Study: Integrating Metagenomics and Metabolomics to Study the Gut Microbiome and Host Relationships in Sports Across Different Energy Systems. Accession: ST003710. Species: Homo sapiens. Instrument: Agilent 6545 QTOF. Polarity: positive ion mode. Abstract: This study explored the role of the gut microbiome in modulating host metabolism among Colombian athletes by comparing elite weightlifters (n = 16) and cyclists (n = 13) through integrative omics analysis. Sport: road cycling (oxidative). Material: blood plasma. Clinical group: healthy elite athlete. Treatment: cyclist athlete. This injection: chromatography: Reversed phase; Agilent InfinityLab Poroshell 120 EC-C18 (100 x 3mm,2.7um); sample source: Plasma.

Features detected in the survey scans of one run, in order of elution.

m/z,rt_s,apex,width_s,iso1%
1070.681,530,1.8e3,6,-
1071.730,530,1.4e3,10,159
598.374,530,1.3e3,6,-
1092.057,530,1.3e3,7,-
456.333,531,5.7e3,3,-
1078.041,531,2.0e3,10,-
593.332,531,1.7e3,4,-
1090.309,531,1.4e3,8,59
972.600,531,1.3e3,9,-
440.277,532,7.2e3,4,-
1071.366,532,2.8e3,6,-
952.273,532,2.4e3,9,-
952.382,532,2.1e3,16,-
109.101,532,2.0e3,13,-
1058.672,532,1.8e3,7,-
342.264,533,8.0e3,4,-
343.267,533,3.3e3,4,-
952.493,533,2.6e3,12,-
1058.425,533,1.9e3,5,70
450.322,533,1.8e3,4,-
1090.056,534,1.8e3,11,-
1058.294,534,1.6e3,9,99
112.100,535,1.5e3,14,-
135.117,535,1.5e3,15,-
128.951,535,1.4e3,24,-
105.070,535,1.3e3,32,-
235.005,536,5.3e3,5,-
403.248,536,2.6e3,4,-
1082.938,536,2.5e3,8,-
270.279,536,2.3e3,4,-
718.278,536,2.3e3,4,-
436.317,536,1.4e3,7,-
1083.440,536,1.3e3,9,-
1083.062,537,2.7e3,10,-
1082.812,537,2.0e3,8,101
1067.183,537,1.8e3,8,-
135.080,537,1.7e3,7,-
102.055,537,1.5e3,15,-
1083.564,537,1.5e3,5,-
288.254,538,2.7e3,4,-
209.154,538,2.3e3,4,-
105.033,538,1.5e3,4,-
1066.925,539,2.1e3,8,-
1067.056,539,1.8e3,10,-
595.349,539,1.8e3,8,-
263.083,539,1.7e3,6,-
272.259,541,2.2e3,4,-
97.953,542,1.4e3,22,-
214.253,543,5.7e3,4,21
1066.936,543,1.6e3,5,-
209.060,545,8.4e3,5,15
593.334,546,1.5e3,5,42
268.264,547,1.9e3,9,-
414.301,548,2.9e3,4,-
106.942,548,1.4e3,10,-
93.984,549,1.8e3,12,-
616.178,549,1.7e3,5,58
102.947,549,1.3e3,10,-
113.963,550,2.5e3,8,-
356.280,550,2.4e3,7,39
1087.182,550,2.3e3,10,-
90.948,550,5.0e3,47,-
106.086,550,4.3e3,5,-
332.298,550,2.7e3,4,-
286.274,550,2.4e3,7,-
119.089,551,1.3e3,6,-
388.307,552,2.4e3,4,-
153.055,553,6.2e3,5,-
251.128,553,6.2e3,4,-
346.009,553,1.7e3,17,-
262.253,554,7.8e3,4,-
378.241,554,4.3e3,4,-
263.256,554,2.7e3,6,-
360.231,554,1.5e3,4,-
311.186,555,3.3e3,5,-
286.145,555,2.6e3,4,-
333.168,555,2.2e3,5,-
135.044,556,4.6e3,29,-
237.113,556,4.2e3,4,-
255.123,556,3.2e3,4,-
304.285,558,3.8e3,4,-
540.367,559,4.1e3,7,37
458.349,561,7.8e3,4,28
316.249,561,4.6e3,4,-
272.259,561,1.5e3,8,-
368.280,562,4.5e3,4,25
128.950,562,1.3e3,20,-
357.280,563,2.0e3,8,-
118.942,563,1.3e3,7,-
979.948,564,1.3e3,14,-
1023.298,565,6.6e3,9,14
415.212,565,4.2e3,4,-
119.086,565,3.6e3,6,-
437.194,565,3.0e3,4,39
258.279,565,2.7e3,4,-
135.080,565,1.8e3,8,-
1090.752,565,1.8e3,8,-
1023.007,565,1.8e3,5,-
107.086,565,1.7e3,13,-
1090.310,565,1.7e3,7,97
